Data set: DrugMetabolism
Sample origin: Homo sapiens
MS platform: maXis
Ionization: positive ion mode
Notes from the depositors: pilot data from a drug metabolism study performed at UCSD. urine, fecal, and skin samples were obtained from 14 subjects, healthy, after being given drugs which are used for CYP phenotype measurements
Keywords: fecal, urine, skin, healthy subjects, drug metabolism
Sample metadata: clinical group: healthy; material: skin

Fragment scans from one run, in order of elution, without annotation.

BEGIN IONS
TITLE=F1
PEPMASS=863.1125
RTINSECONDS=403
99.076 43
101.091 44
117.087 72
157.118 37
175.131 67
186.123 85
215.145 71
233.175 52
244.164 100
273.187 96
302.208 75
331.228 49
389.260 44
447.298 56
505.334 53
563.377 53
621.417 54
679.461 42
737.504 44
795.544 42
859.077 67
859.583 57
END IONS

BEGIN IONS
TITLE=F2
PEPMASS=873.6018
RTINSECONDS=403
117.087 1
157.118 1
175.130 1
186.122 1
215.145 1
244.165 1
273.187 1
331.228 1
389.256 1
447.298 1
505.333 1
563.383 1
621.417 1
679.458 1
680.462 1
737.502 1
795.546 1
853.592 1
870.612 1
871.125 7
871.627 8
873.601 100
END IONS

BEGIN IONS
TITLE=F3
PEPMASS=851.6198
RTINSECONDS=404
87.039 16
99.076 29
101.092 28
108.081 34
115.072 39
117.087 87
137.104 35
157.119 27
159.134 13
166.125 32
175.131 97
195.148 21
204.152 38
215.166 13
233.174 100
234.176 12
262.195 47
291.217 43
320.238 14
349.260 19
367.268 12
541.397 13
END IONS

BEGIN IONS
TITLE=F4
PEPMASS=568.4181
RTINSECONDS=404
79.059 7
87.039 20
99.077 17
101.093 16
108.082 100
115.074 15
117.087 100
137.103 44
157.120 20
166.126 27
175.131 70
204.154 8
224.168 9
233.171 38
234.182 11
251.188 7
291.219 20
299.314 6
411.363 84
412.366 21
425.311 12
566.572 7
END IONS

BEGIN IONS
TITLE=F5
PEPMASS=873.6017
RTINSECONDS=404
99.076 1
175.128 1
186.122 1
215.146 1
302.206 1
331.229 1
389.252 1
447.295 1
505.337 1
563.376 1
621.421 1
679.459 1
737.496 1
795.542 1
796.547 1
853.584 1
863.615 1
870.107 1
870.621 1
871.122 8
871.625 10
873.602 100
END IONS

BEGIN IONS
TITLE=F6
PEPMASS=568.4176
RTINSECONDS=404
87.039 28
99.078 30
101.092 18
108.081 100
115.071 20
117.088 97
118.092 10
137.105 28
157.118 15
159.133 12
166.127 21
175.129 77
176.133 12
204.155 10
233.172 34
291.212 13
309.226 15
411.365 100
412.367 13
425.314 15
541.392 10
565.572 12
END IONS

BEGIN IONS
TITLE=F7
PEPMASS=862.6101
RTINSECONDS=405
99.076 34
101.092 46
117.087 56
157.120 49
175.131 62
186.122 74
215.144 97
233.175 47
244.165 100
273.186 95
302.208 91
331.230 50
389.253 39
447.296 50
505.339 36
563.376 37
621.419 50
679.459 53
737.500 44
858.576 43
859.083 63
859.584 36
END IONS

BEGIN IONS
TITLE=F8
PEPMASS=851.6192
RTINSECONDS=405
87.040 12
99.076 22
101.091 24
108.082 36
115.072 30
117.088 70
137.104 36
157.121 25
166.125 34
175.132 100
176.134 10
195.147 19
204.153 31
233.174 86
234.176 10
262.195 39
291.216 39
291.715 10
320.239 20
349.257 21
367.270 10
425.309 13
END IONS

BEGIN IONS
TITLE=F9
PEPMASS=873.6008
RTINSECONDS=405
99.077 1
115.073 1
117.085 1
157.104 1
175.132 1
186.121 1
215.143 1
244.170 1
273.187 2
360.253 1
389.250 1
447.294 2
505.331 2
563.378 1
621.420 2
679.460 1
737.498 2
738.501 1
795.544 1
871.121 6
871.624 8
873.602 100
END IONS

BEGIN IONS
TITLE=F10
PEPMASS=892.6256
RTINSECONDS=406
117.089 60
157.100 27
175.131 100
186.124 73
215.143 94
233.173 39
244.166 50
273.186 66
302.208 80
331.230 32
360.251 27
389.255 38
447.291 38
505.333 72
563.379 58
679.462 48
737.505 53
795.549 42
862.622 38
863.115 32
889.661 54
890.659 31
END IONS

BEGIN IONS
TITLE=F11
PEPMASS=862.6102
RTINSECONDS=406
99.076 36
101.091 34
117.088 54
157.119 34
175.131 80
186.123 94
215.144 69
233.173 42
244.165 98
273.186 100
302.208 66
331.228 56
360.249 31
447.298 38
505.338 29
563.379 39
621.420 37
679.461 39
737.503 36
795.543 33
858.576 32
859.078 43
END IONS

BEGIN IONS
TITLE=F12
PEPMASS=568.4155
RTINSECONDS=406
87.038 12
99.077 15
101.091 11
108.082 73
115.071 16
117.087 87
118.089 13
137.104 27
157.122 12
166.124 19
175.133 100
193.144 6
195.146 15
204.151 11
224.168 9
233.173 47
234.174 7
291.213 15
309.243 6
407.292 6
425.318 8
483.356 8
END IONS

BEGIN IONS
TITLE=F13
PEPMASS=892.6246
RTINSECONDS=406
81.027 39
99.074 37
117.087 62
175.130 90
186.120 100
215.144 64
233.176 48
244.165 59
273.185 37
302.209 69
331.231 63
360.251 47
389.271 63
447.300 67
505.339 71
563.378 63
621.416 55
679.459 66
737.497 62
795.546 48
853.582 49
890.659 40
END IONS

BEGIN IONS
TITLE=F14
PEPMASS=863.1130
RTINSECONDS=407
99.076 28
101.092 49
115.071 24
117.088 64
157.101 31
175.132 50
186.122 100
215.144 75
233.176 34
244.166 86
273.187 98
302.207 62
331.228 60
360.251 27
389.255 38
447.293 52
505.337 51
563.379 47
621.418 49
679.462 44
737.502 25
795.545 33
END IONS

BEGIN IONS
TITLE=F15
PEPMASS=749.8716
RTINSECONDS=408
87.041 22
99.076 71
108.081 37
117.086 95
137.105 49
157.121 46
166.127 71
175.131 100
186.124 20
195.159 31
195.801 28
206.141 26
215.149 91
227.196 19
233.174 47
244.163 21
291.219 28
357.257 19
447.298 27
505.343 22
514.343 19
621.414 21
END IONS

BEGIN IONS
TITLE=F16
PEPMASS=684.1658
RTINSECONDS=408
87.036 21
99.076 37
101.091 25
108.082 100
115.071 38
117.085 87
137.103 50
157.119 29
166.123 32
175.132 75
195.147 21
233.164 22
291.224 26
307.266 30
337.105 18
338.112 31
366.140 55
407.300 16
680.543 71
681.562 26
682.559 15
682.665 18
END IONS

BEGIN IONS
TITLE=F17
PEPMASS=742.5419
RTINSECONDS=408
87.040 14
99.075 26
108.082 22
115.070 48
117.088 81
133.081 13
157.119 29
166.125 40
167.126 12
175.132 100
195.146 24
204.153 12
233.173 51
234.178 16
291.217 27
349.249 14
363.909 10
411.360 13
483.353 11
541.393 20
739.573 21
740.605 21
END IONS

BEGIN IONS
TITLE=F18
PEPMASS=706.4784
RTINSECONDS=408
117.087 19
157.123 9
166.130 6
175.135 18
177.123 6
185.117 7
193.772 10
203.107 7
233.181 9
273.184 6
283.263 8
285.247 6
340.663 6
344.903 6
345.236 6
365.136 100
366.141 45
367.339 7
383.281 8
393.960 6
703.547 10
706.484 93
END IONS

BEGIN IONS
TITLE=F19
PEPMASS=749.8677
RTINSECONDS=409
99.074 45
101.091 29
108.081 35
115.071 42
117.088 59
137.104 66
166.125 39
175.131 100
176.135 25
195.144 27
195.804 25
204.154 25
215.145 52
227.198 29
233.179 47
291.217 35
302.209 25
447.289 27
505.328 31
564.374 25
621.414 43
731.509 25
END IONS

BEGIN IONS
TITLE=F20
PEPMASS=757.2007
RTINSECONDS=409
99.076 17
157.103 22
175.133 15
186.123 28
267.174 14
323.084 15
409.276 18
411.360 17
438.291 31
438.788 21
447.284 15
496.328 17
505.328 21
525.354 16
582.380 17
679.453 18
753.486 100
753.625 23
754.494 73
754.643 15
755.479 22
755.605 16
END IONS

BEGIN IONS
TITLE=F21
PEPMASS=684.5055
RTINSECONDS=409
101.091 19
108.083 37
115.071 32
117.088 100
137.104 34
157.120 28
159.138 24
166.125 35
175.132 54
204.151 13
233.172 58
289.205 13
338.114 20
365.140 19
367.145 26
367.267 17
368.266 13
465.334 17
501.333 14
680.556 16
681.556 35
682.554 19
END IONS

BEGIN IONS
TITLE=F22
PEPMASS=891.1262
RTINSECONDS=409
99.075 33
101.091 49
115.071 69
117.087 60
157.119 37
175.134 47
186.122 71
215.144 68
233.174 52
244.164 42
272.178 28
273.186 50
302.210 47
360.751 32
447.303 39
505.337 31
737.509 31
853.585 29
863.115 28
887.594 96
888.102 100
888.606 66
END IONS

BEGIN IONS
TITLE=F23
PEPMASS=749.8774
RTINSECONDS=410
87.038 39
99.075 43
101.093 21
115.070 26
117.088 100
137.103 34
166.127 33
175.131 60
186.119 33
195.150 35
195.802 26
215.143 51
227.198 33
233.172 52
244.163 19
273.183 24
283.258 19
291.218 33
389.255 29
447.287 29
621.423 41
737.503 25
END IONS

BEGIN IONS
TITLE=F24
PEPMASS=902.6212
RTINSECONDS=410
99.077 3
101.097 4
115.073 4
117.084 3
175.132 5
177.115 3
186.116 4
244.165 5
447.301 3
563.397 5
621.413 3
621.947 4
679.466 6
737.505 5
899.641 9
899.680 7
900.154 5
900.296 3
900.492 3
900.585 4
900.646 13
902.617 100
END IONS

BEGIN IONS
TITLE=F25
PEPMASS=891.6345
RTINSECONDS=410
115.071 25
117.087 32
157.118 44
175.133 39
185.115 21
186.123 41
214.138 31
215.148 36
233.175 28
243.158 36
244.167 34
272.179 37
273.186 42
302.210 44
331.226 43
371.104 23
737.494 23
853.585 22
887.601 79
888.099 100
888.604 52
889.105 36
END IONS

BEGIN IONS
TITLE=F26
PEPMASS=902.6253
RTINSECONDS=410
173.119 3
175.131 5
185.114 4
186.122 3
214.132 4
279.225 3
447.294 3
561.382 2
621.418 4
677.470 3
679.447 3
737.506 5
793.541 2
795.535 3
796.539 2
892.140 4
898.143 2
898.973 3
899.663 7
900.144 17
900.626 16
902.621 100
END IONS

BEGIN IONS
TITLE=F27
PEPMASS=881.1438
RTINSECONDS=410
87.038 32
99.075 42
101.091 42
115.071 49
117.087 91
118.089 18
137.103 60
157.120 28
159.134 33
166.124 37
175.131 86
176.133 38
195.148 29
233.174 100
262.194 36
291.217 41
349.250 27
367.261 19
387.284 18
407.298 20
425.308 28
483.349 19
END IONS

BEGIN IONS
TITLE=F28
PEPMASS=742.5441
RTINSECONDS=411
99.075 24
101.090 10
108.081 40
115.072 23
116.078 7
117.087 100
137.103 11
157.118 12
166.126 9
175.130 56
204.153 11
231.155 9
233.175 56
262.203 9
291.213 12
323.255 8
425.315 18
433.293 12
541.378 8
739.465 8
739.586 26
740.617 10
END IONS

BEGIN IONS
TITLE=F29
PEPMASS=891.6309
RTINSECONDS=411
99.077 24
117.087 24
157.118 24
159.137 24
175.128 24
185.114 27
186.120 35
215.144 26
233.173 29
243.156 22
244.166 28
272.178 29
273.190 38
302.208 29
447.295 26
621.417 22
679.457 22
795.545 24
887.602 66
888.099 100
888.608 47
889.105 28
END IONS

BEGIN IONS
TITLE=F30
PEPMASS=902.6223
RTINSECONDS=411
87.042 2
117.087 5
185.104 2
206.140 2
214.136 3
215.140 2
244.179 2
371.246 2
447.301 3
505.333 2
621.411 2
677.444 2
737.497 2
795.547 2
853.583 2
899.140 4
899.583 3
899.651 3
900.143 9
900.237 2
900.643 6
902.621 100
END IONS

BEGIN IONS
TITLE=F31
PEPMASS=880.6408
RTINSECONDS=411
99.077 23
101.092 30
108.081 19
115.070 35
117.087 74
137.105 21
157.118 21
166.127 27
175.131 100
204.153 29
215.159 15
217.104 16
233.174 72
234.182 16
262.197 42
263.194 14
291.217 36
291.721 16
320.740 14
349.257 23
416.313 15
483.347 17
END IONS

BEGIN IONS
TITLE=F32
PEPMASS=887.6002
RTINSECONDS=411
99.076 29
101.091 16
115.071 15
117.088 42
175.131 36
185.114 18
186.122 30
215.143 31
243.158 15
244.164 24
272.181 22
273.188 32
445.281 14
503.319 22
561.357 14
619.405 14
621.424 18
679.464 15
737.505 15
885.565 26
885.616 34
887.598 100
END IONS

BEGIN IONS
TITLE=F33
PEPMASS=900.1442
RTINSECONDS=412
117.088 32
137.105 17
157.120 30
175.129 42
233.174 25
273.182 19
291.212 19
302.212 20
313.202 16
331.226 20
445.282 15
447.294 20
503.312 15
563.371 36
619.415 15
621.413 28
679.453 15
735.496 15
737.496 24
795.536 19
853.578 16
900.141 100
END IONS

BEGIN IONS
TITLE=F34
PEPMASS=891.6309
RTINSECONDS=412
99.076 23
115.072 26
117.087 50
175.132 46
186.122 32
214.136 23
215.145 27
233.173 24
243.157 24
244.167 35
272.179 23
273.188 36
302.206 51
331.230 22
505.340 25
563.375 25
621.414 30
737.498 23
887.597 72
888.101 100
888.602 54
889.109 30
END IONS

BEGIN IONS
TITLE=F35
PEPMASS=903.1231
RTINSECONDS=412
87.039 2
117.085 2
175.133 3
186.123 2
235.157 2
273.179 2
302.205 2
447.294 3
505.336 1
506.347 1
563.376 2
619.398 1
621.409 2
737.495 2
853.587 2
899.138 2
899.645 2
900.141 8
900.642 8
901.150 4
901.615 40
903.123 100
END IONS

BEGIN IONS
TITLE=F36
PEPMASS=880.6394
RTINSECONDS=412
87.039 18
99.076 32
101.093 26
108.082 50
115.071 38
117.089 82
137.103 35
157.120 52
166.127 41
175.130 92
176.133 22
204.152 40
215.158 15
229.138 16
233.174 100
262.195 44
291.215 46
320.239 20
349.260 40
417.247 16
425.312 21
483.352 15
END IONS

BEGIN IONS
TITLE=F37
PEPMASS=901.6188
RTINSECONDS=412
87.039 6
175.129 8
186.122 5
235.165 4
244.167 5
273.186 5
302.206 7
360.251 5
447.306 9
563.383 7
619.401 8
621.412 6
679.463 7
737.510 4
738.524 4
795.539 7
853.574 8
897.651 4
899.103 5
899.141 4
899.631 16
901.616 100
END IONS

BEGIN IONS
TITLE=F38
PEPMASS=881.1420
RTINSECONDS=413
87.039 27
99.076 21
101.092 35
108.082 30
115.071 28
117.088 70
137.104 33
157.120 29
159.135 18
166.125 39
175.131 100
195.146 17
204.152 32
233.174 90
262.195 34
271.198 12
291.216 47
292.221 13
320.237 26
349.256 27
407.300 17
425.314 13
END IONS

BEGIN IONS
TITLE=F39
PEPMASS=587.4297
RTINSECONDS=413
77.055 5
79.058 9
87.036 21
99.076 24
101.092 10
108.081 69
115.072 15
117.089 100
118.091 10
137.106 15
157.119 29
166.129 9
167.127 6
175.132 71
176.134 11
195.147 13
232.161 8
233.173 38
251.185 6
291.215 22
558.023 17
585.453 6
END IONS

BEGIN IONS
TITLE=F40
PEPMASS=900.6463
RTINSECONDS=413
115.069 10
117.089 18
157.122 17
175.131 26
186.120 20
206.141 9
233.173 11
262.192 11
273.189 13
291.218 13
389.262 10
445.287 14
447.289 14
563.368 12
619.428 9
621.418 23
679.449 12
737.492 21
795.542 15
892.122 10
899.136 33
900.647 100
END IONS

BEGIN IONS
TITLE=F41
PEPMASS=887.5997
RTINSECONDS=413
117.087 34
157.119 16
175.133 26
186.121 27
215.143 23
233.172 16
235.158 13
244.165 21
273.186 35
331.229 16
389.253 19
447.298 18
505.340 16
563.379 26
621.423 15
677.440 15
679.463 24
737.506 20
795.540 22
885.119 15
885.559 27
887.598 100
END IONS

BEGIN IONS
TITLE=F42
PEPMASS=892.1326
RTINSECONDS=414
99.077 41
117.088 59
157.119 39
175.131 58
186.121 66
215.145 50
233.175 50
244.166 78
273.185 100
302.207 57
331.229 42
389.259 34
447.291 39
505.335 35
563.377 46
621.417 39
679.460 35
737.500 54
795.545 34
853.584 31
888.100 80
888.600 60
END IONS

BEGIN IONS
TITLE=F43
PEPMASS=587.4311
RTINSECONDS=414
87.040 21
99.074 26
101.093 10
108.083 78
115.070 37
117.088 100
118.088 10
137.103 41
157.120 8
166.125 28
175.131 60
176.134 8
195.144 25
204.156 12
233.174 59
234.178 7
291.216 19
309.227 8
367.282 8
425.313 13
483.358 14
558.018 21
END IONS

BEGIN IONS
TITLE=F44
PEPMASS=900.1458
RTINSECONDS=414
87.040 8
99.075 14
117.086 16
157.097 12
157.120 15
175.131 25
186.124 29
215.142 24
235.158 8
244.162 12
389.256 20
447.295 13
505.335 19
563.372 24
621.421 15
679.460 10
737.500 19
795.540 15
796.550 12
891.632 12
897.682 10
900.144 100
END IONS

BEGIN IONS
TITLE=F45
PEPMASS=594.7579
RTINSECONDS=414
87.038 27
99.075 28
101.093 23
108.083 100
115.071 21
117.088 72
137.103 44
157.121 60
166.125 58
175.130 54
176.790 20
186.122 23
195.150 36
215.150 40
273.187 23
291.216 18
307.258 19
389.252 24
411.363 18
447.290 42
505.337 23
563.380 22
END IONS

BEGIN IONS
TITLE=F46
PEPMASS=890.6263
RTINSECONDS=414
101.092 36
117.087 52
157.119 39
175.131 37
186.123 62
215.144 68
233.175 40
244.166 46
273.186 65
302.207 60
331.227 23
389.256 23
447.292 43
505.337 42
563.378 31
621.418 33
679.460 27
737.501 26
795.540 30
887.600 96
888.100 100
888.604 53
END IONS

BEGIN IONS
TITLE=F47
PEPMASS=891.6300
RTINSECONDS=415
101.092 38
117.087 67
157.121 41
175.131 67
186.123 65
215.144 67
233.175 58
244.165 100
273.186 92
302.206 67
331.230 40
360.251 34
447.295 32
505.336 34
563.377 36
621.419 37
679.462 42
737.499 35
795.539 32
887.598 61
888.098 89
888.603 59
END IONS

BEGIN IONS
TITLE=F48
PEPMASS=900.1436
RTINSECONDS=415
99.076 17
117.086 26
157.099 20
175.137 13
186.122 29
215.143 24
244.165 11
273.188 23
291.213 12
389.255 13
447.293 29
505.332 29
563.375 39
621.420 13
679.460 35
680.462 11
737.495 17
795.521 13
796.544 10
853.589 17
891.629 18
900.142 100
END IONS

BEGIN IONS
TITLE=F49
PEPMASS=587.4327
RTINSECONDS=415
87.038 28
99.077 29
101.094 13
108.082 100
115.072 43
117.087 63
137.103 53
157.120 15
166.126 35
173.113 8
175.130 91
176.135 9
195.147 12
204.153 16
224.169 10
233.172 48
234.177 12
291.216 17
349.258 9
367.278 8
425.314 7
558.015 16
END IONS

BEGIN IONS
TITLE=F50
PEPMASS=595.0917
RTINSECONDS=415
87.042 18
99.077 68
101.092 26
108.081 100
117.086 74
137.103 96
157.102 35
157.119 30
166.124 56
175.131 75
186.124 53
195.146 43
195.804 36
204.151 19
215.150 45
233.174 26
244.164 64
273.178 19
389.253 28
447.301 26
563.369 19
593.512 20
END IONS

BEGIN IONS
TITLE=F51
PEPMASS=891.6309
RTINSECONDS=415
101.091 34
115.071 32
117.087 63
157.119 33
175.130 65
186.123 88
215.144 88
233.174 39
244.165 100
273.186 82
302.207 54
331.229 44
389.259 32
447.297 37
505.339 41
563.378 37
621.421 36
679.462 35
737.502 47
795.543 35
887.596 48
888.102 67
END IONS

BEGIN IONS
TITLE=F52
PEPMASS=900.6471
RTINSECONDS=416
99.076 10
117.088 18
157.119 11
175.131 22
186.122 24
215.162 9
233.178 9
244.165 12
245.170 9
273.187 18
389.250 8
447.295 15
505.330 24
563.376 21
564.374 10
619.433 8
621.424 15
679.464 20
737.509 18
795.550 10
853.584 12
900.645 100
END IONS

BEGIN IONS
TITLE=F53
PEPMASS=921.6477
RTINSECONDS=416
117.087 46
159.136 44
175.129 52
186.125 90
215.139 40
233.173 63
244.164 63
273.183 62
302.207 100
302.714 52
331.228 64
331.733 31
360.244 37
389.249 47
447.293 57
505.339 35
563.376 42
621.412 37
679.458 34
737.506 46
891.628 30
892.123 33
END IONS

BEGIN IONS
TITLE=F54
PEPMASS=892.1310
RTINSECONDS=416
101.092 48
117.087 58
157.121 48
175.132 86
186.122 84
215.145 100
233.173 37
244.165 91
273.187 83
302.207 72
331.226 44
360.249 35
389.258 39
447.294 53
505.337 52
563.378 62
621.420 58
679.457 64
737.499 54
795.542 52
853.585 43
888.100 36
END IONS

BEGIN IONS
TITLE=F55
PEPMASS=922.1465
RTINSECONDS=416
115.071 24
117.087 54
175.131 33
186.123 67
215.146 34
233.173 43
244.163 29
273.189 64
302.208 100
302.704 32
331.229 42
360.254 56
389.255 45
447.310 32
505.333 38
563.378 42
621.416 47
679.462 36
737.507 40
795.548 33
853.586 30
891.636 38
END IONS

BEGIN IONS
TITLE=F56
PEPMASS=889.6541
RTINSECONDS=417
99.074 39
117.087 80
175.132 68
186.122 97
215.144 75
233.174 57
244.165 100
273.186 79
302.207 72
331.228 51
360.252 41
389.251 66
447.295 64
505.336 73
563.379 70
621.417 86
679.461 80
737.498 85
795.545 61
853.582 47
887.596 63
888.099 59
END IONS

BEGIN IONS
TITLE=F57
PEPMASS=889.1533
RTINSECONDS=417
99.076 38
101.091 32
117.087 75
157.119 37
175.131 69
186.122 83
215.144 70
233.174 70
244.165 78
273.187 100
302.208 80
331.227 40
389.253 52
447.294 64
505.337 55
563.378 62
621.419 84
679.459 77
737.503 80
795.543 67
853.584 34
887.601 37
END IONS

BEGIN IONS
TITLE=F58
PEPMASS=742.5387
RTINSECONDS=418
87.039 12
97.059 10
99.075 40
108.081 46
115.071 37
117.088 100
137.104 30
157.115 11
166.127 36
175.132 71
176.134 10
195.147 19
205.163 8
224.167 22
233.176 50
251.184 11
291.214 19
320.236 10
349.262 16
367.268 12
407.296 9
425.319 11
END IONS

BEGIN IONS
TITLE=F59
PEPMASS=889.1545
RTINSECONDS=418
99.077 26
101.092 28
117.088 69
157.102 28
157.120 28
175.129 58
186.122 70
215.144 64
233.174 33
244.167 79
273.187 100
302.208 71
331.227 42
389.251 42
447.294 38
505.338 39
563.374 41
621.416 39
679.459 51
737.504 41
795.550 35
853.587 27
END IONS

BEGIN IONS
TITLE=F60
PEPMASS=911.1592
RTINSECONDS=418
87.041 24
99.074 39
101.090 25
117.087 54
137.104 42
157.117 39
175.132 100
195.146 29
232.111 23
233.172 70
234.183 23
262.193 33
291.217 56
320.236 29
320.737 26
349.260 58
350.258 17
358.265 16
425.314 31
908.592 30
909.095 44
909.602 43
END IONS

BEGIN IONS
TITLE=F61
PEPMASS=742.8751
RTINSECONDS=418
97.061 7
99.077 33
101.093 14
108.083 31
115.068 23
117.088 100
137.105 27
157.120 9
158.116 9
166.126 22
175.130 62
204.153 10
233.175 42
234.174 8
291.215 32
291.721 7
309.272 9
411.355 7
433.283 7
465.343 7
541.403 8
599.434 10
END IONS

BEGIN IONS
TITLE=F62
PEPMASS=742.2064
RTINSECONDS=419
87.038 17
99.076 18
108.082 42
115.072 28
117.087 100
118.090 10
137.104 23
157.121 20
166.125 21
173.118 8
175.131 79
195.144 12
204.155 9
231.158 13
233.174 51
262.195 9
291.213 26
320.246 7
349.259 7
465.344 7
466.357 7
739.585 8
END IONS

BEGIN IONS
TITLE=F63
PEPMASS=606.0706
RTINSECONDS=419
87.040 20
115.073 47
137.103 20
175.132 16
193.773 46
194.105 23
203.088 31
211.061 16
213.122 35
213.784 19
227.200 100
261.136 42
358.198 16
365.137 20
369.195 18
386.219 16
495.276 16
529.407 20
551.332 29
552.327 18
602.486 23
603.491 22
END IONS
